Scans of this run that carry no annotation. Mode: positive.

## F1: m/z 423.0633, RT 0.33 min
80.9468   7
82.9456   4
135.0024   15
203.0511   14
365.1045   100
366.1080   10
367.0978   5

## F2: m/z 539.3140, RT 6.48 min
86.0977   9
104.1070   53
146.9823   22
184.0735   7
337.2033   6
337.2729   18
473.1990   9
483.2484   100
484.2500   17
502.3284   8

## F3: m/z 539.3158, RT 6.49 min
104.1067   37
146.9815   29
337.2739   17
483.2490   100
484.2543   15
502.3246   5
539.3168   5

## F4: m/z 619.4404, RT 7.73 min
125.9916   3
289.9405   5
331.9531   8
351.9590   5
353.9569   4
393.9697   17
413.9754   6
415.9694   11
455.9881   15
457.9822   4
475.9929   15
477.9884   30
478.9851   4
540.0052   75
541.0097   7
558.0154   23
619.4387   100

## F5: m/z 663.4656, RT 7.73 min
622.0225   5
663.4673   100

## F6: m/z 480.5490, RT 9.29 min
80.9475   2
82.9466   3
184.8884   6
242.2868   3
480.5502   100

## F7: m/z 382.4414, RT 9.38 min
381.3324   4
382.4402   100

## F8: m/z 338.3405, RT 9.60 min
80.9461   46
88.0775   61
153.1284   62
184.8897   72
338.3411   100

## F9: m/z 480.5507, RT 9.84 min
184.8867   4
480.5496   100

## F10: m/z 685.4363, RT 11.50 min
685.4376   100

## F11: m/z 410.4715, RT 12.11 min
90.9779   11
158.9634   5
216.9196   6
410.4741   100

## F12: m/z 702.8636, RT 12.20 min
90.9779   7
158.9633   22
226.9515   100
294.9413   7
362.9271   14
430.9175   5

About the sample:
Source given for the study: food metagenome
Mass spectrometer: maXis
Preparation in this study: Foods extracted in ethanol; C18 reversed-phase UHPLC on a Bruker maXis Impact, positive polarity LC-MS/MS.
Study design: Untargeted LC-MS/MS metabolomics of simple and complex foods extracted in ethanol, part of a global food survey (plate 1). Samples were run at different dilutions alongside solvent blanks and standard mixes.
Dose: 10x dilution
Method: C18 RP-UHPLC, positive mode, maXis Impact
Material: food
Extract: ethanol
Dataset: FOOD Project - Plate 1
